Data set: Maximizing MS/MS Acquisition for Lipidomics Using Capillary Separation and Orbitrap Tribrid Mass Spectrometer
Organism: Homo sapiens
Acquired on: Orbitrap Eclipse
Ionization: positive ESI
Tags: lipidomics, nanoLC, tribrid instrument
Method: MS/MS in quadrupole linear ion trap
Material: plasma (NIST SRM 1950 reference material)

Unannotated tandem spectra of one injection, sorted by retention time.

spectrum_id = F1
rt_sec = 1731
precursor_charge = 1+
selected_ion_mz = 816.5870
mz  RA (%)
86.093  6
184.145  100
185.043  35
186.080  21
187.088  4
//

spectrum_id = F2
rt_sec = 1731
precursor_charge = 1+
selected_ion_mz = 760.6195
mz  RA (%)
183.939  100
185.991  4
//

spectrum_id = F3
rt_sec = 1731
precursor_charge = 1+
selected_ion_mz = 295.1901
mz  RA (%)
57.040  11
73.030  21
91.067  24
221.241  4
224.959  100
226.984  15
//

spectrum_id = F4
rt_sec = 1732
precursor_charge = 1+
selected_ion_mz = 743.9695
mz  RA (%)
86.061  4
125.055  5
184.078  100
185.213  15
354.844  5
356.928  5
384.652  8
385.072  9
400.686  4
411.773  5
412.931  13
427.669  23
442.678  6
454.778  30
468.668  7
469.236  10
469.802  27
483.951  7
496.798  24
510.938  6
511.835  54
512.927  5
525.821  12
538.849  69
578.867  11
584.571  5
620.932  59
702.120  8
//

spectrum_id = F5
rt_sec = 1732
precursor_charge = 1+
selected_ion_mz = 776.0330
mz  RA (%)
146.950  10
184.102  100
185.032  9
316.223  9
357.773  8
384.863  8
400.834  10
426.854  13
427.699  26
442.822  27
468.727  7
469.814  16
484.929  13
510.967  9
511.923  39
514.971  10
515.829  31
527.947  10
542.940  13
543.843  15
544.159  9
554.031  7
579.971  23
592.956  16
607.063  19
653.538  8
717.025  17
760.294  17
//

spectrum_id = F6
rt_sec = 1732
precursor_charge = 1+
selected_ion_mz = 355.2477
mz  RA (%)
56.943  16
70.958  3
73.028  61
84.939  5
91.115  70
95.038  4
97.024  3
123.114  4
137.034  6
149.085  3
165.122  3
179.151  3
193.116  4
249.207  17
267.158  9
268.761  8
269.065  10
277.282  4
284.984  100
303.007  3
//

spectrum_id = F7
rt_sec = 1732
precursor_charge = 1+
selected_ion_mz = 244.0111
mz  RA (%)
54.948  74
72.986  25
83.099  100
102.039  3
111.996  4
129.977  3
159.909  17
188.130  3
216.021  8
225.908  4
//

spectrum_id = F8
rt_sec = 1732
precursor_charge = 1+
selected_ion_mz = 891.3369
mz  RA (%)
85.967  45
184.117  48
224.768  16
266.786  37
267.999  25
283.885  100
314.963  23
316.116  29
355.196  19
359.899  15
402.309  16
429.799  19
562.077  21
578.274  23
582.523  20
610.610  21
620.558  17
625.482  47
652.495  20
699.200  22
710.655  29
774.559  16
798.405  19
808.626  26
816.770  35
847.580  34
875.731  91
876.309  31
//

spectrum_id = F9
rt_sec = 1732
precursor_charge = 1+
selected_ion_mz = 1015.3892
mz  RA (%)
88.016  16
104.016  11
129.022  8
142.059  100
143.067  6
199.008  7
264.248  11
356.748  13
455.309  10
465.113  6
477.235  6
482.791  7
517.717  9
565.552  8
586.157  10
650.605  33
651.015  10
672.395  6
676.320  6
695.735  11
697.470  19
712.773  8
761.183  8
776.099  7
833.080  8
875.993  8
883.077  16
1012.471  7
//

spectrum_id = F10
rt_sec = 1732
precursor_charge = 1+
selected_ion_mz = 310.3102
mz  RA (%)
56.935  37
57.965  10
58.995  94
59.974  29
69.018  28
70.933  10
81.096  12
83.037  21
95.099  18
97.029  32
101.025  100
109.075  7
111.106  9
114.130  8
122.928  13
135.129  8
149.088  10
152.161  6
166.113  6
177.148  9
191.095  13
224.171  7
224.784  6
228.273  8
247.270  15
250.178  18
265.141  31
275.178  10
//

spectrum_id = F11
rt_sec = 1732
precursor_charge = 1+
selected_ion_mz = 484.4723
mz  RA (%)
56.938  7
66.966  91
71.056  5
85.120  44
88.952  13
95.094  24
97.028  4
101.076  4
109.099  5
113.006  100
122.942  6
131.009  27
184.060  3
188.999  3
202.096  6
271.206  3
314.952  4
356.351  6
356.848  17
373.256  5
384.723  12
400.776  13
401.200  5
451.274  4
484.467  17
//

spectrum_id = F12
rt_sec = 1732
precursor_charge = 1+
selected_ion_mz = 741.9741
mz  RA (%)
85.990  9
184.035  100
185.079  35
186.191  28
268.131  9
354.660  9
382.905  8
410.707  23
411.048  12
424.702  8
425.761  24
428.171  9
452.740  38
466.853  13
467.821  31
481.713  8
482.804  12
494.894  40
508.728  10
509.037  12
509.909  56
518.794  12
523.750  20
536.980  72
568.913  15
576.740  35
601.352  10
618.856  71
//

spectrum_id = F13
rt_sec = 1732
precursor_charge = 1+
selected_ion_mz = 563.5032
mz  RA (%)
68.953  68
71.071  43
81.015  78
83.041  73
85.050  27
95.108  78
97.073  100
109.131  78
111.072  31
121.108  14
125.079  18
136.937  13
139.120  11
149.081  24
164.860  15
165.183  13
194.912  13
195.240  14
237.113  22
247.190  11
265.279  38
285.219  11
308.249  11
393.221  30
485.253  13
507.413  78
527.492  14
545.504  39
//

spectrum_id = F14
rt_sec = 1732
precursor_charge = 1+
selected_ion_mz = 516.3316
mz  RA (%)
56.901  7
81.006  8
88.105  23
101.052  10
102.099  100
113.022  9
117.076  7
119.094  62
201.035  8
203.023  6
213.161  8
226.095  7
243.188  11
255.207  13
283.348  6
327.117  15
350.718  7
355.187  46
403.217  10
404.057  14
414.012  14
414.935  9
422.150  8
434.111  6
439.183  6
443.305  7
460.252  20
499.113  6
//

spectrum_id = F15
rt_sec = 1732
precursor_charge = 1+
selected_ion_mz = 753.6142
mz  RA (%)
86.067  4
184.067  100
185.010  29
186.105  11
570.565  12
//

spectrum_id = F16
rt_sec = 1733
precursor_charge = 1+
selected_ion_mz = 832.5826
mz  RA (%)
86.064  14
147.010  16
184.089  90
341.277  4
489.231  3
627.628  11
649.565  100
773.583  43
//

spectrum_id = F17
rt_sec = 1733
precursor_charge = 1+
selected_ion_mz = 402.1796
mz  RA (%)
72.987  9
99.106  100
100.031  36
128.855  6
139.048  8
148.955  18
150.059  6
157.001  6
167.088  10
167.932  11
171.207  22
185.027  12
221.179  17
222.068  40
225.027  38
226.002  58
239.063  25
239.986  40
254.792  9
255.160  11
268.814  11
270.880  7
282.054  5
295.079  17
296.122  41
299.050  9
300.100  19
314.154  18
//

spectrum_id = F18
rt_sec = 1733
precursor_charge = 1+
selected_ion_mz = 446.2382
mz  RA (%)
71.046  5
73.009  29
74.035  6
91.067  25
91.990  7
98.992  75
148.975  24
149.902  13
166.940  15
168.034  6
185.132  8
186.108  10
187.009  6
203.126  26
204.104  17
205.065  11
209.056  5
223.071  7
223.868  4
225.064  4
226.196  6
326.081  6
340.963  7
341.695  6
342.064  12
359.014  33
359.997  100
430.100  7
//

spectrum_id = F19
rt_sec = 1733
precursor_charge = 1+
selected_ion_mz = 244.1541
mz  RA (%)
54.908  78
56.995  3
72.995  27
83.093  100
84.983  3
112.033  9
121.090  3
129.883  6
159.923  21
188.036  7
213.821  4
215.975  8
//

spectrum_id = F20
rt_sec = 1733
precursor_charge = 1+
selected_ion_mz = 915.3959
mz  RA (%)
86.103  41
104.138  26
142.142  100
184.011  75
202.891  16
206.158  17
283.938  16
306.059  87
321.923  10
330.689  21
447.328  10
448.449  24
520.453  17
571.221  12
572.165  16
574.248  11
631.413  38
632.608  20
633.410  91
633.902  15
684.795  13
686.362  27
686.747  43
750.150  11
770.405  11
830.335  19
869.576  39
879.913  12
//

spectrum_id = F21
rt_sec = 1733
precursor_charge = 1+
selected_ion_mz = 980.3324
mz  RA (%)
221.061  22
224.781  13
227.035  24
281.128  12
284.802  29
287.009  12
298.747  12
299.111  68
299.996  33
301.110  31
324.908  12
345.097  23
355.153  100
355.804  16
356.199  33
357.008  69
358.890  55
360.122  34
420.393  11
429.019  27
429.840  14
430.949  13
431.262  24
475.135  12
556.888  13
567.636  19
791.514  13
868.691  14
//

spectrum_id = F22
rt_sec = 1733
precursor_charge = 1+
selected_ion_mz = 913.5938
mz  RA (%)
103.976  10
184.082  48
255.978  9
268.000  11
269.137  6
283.979  10
285.017  8
313.125  7
389.284  8
446.324  36
448.130  10
502.400  6
506.414  13
522.079  7
526.343  12
548.268  6
560.176  6
572.304  15
588.436  9
629.353  70
630.760  10
631.373  36
631.734  15
682.533  7
684.522  100
698.785  8
701.898  8
867.619  32
//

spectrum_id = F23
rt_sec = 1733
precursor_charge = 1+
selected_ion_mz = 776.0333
mz  RA (%)
146.985  10
184.125  48
185.184  18
359.870  10
387.164  100
388.129  31
392.209  24
429.830  35
444.657  12
470.924  11
486.667  9
487.022  16
512.837  25
513.710  29
514.060  23
516.844  31
517.391  13
517.878  34
530.040  14
544.859  12
545.857  37
555.668  13
567.032  10
568.018  13
582.055  11
594.940  15
609.060  31
719.059  21
//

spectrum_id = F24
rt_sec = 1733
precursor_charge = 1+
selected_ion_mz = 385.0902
mz  RA (%)
72.959  12
99.098  19
102.036  8
122.982  4
148.975  22
160.001  4
167.036  18
193.105  5
221.077  45
224.963  100
227.010  19
234.156  3
239.030  54
243.977  4
281.242  3
295.101  15
298.977  26
356.739  57
//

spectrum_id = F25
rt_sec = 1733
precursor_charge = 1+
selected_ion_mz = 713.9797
mz  RA (%)
354.762  40
382.710  100
398.733  7
423.790  8
424.736  61
425.294  7
428.848  6
439.816  27
440.202  6
466.777  42
467.142  20
470.871  7
481.861  20
493.813  11
508.964  75
512.853  41
513.774  9
519.885  8
524.832  7
534.922  6
535.893  9
540.765  26
549.916  9
561.830  11
562.789  24
576.997  45
589.868  26
604.110  30
//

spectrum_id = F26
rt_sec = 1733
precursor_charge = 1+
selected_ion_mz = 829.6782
mz  RA (%)
86.050  9
146.940  6
184.113  100
184.880  4
645.475  4
646.480  34
770.518  12
//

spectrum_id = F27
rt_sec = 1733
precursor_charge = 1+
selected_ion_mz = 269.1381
mz  RA (%)
54.971  31
55.949  11
56.907  29
69.049  10
71.046  17
85.088  11
87.999  7
98.106  3
99.068  100
99.982  70
103.072  4
122.953  3
154.192  5
158.084  16
199.238  4
199.905  6
228.072  15
252.162  4
//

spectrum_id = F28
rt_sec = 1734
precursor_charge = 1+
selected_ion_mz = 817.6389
mz  RA (%)
86.055  5
184.077  100
185.065  29
186.060  22
758.515  5
//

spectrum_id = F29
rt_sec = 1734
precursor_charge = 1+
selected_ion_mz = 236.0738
mz  RA (%)
42.957  6
55.993  12
56.983  62
57.959  18
59.010  11
76.938  13
85.031  3
95.029  50
102.131  16
104.143  28
104.886  4
107.127  5
120.993  6
124.053  5
133.046  13
135.130  8
140.966  31
148.101  7
149.137  3
159.135  4
160.831  3
164.938  4
173.017  3
179.124  18
180.031  63
218.250  5
219.000  100
//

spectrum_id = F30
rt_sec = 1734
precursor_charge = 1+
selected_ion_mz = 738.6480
mz  RA (%)
86.058  4
184.027  100
185.011  24
186.102  7
313.192  6
599.528  14
617.850  3
681.564  5
//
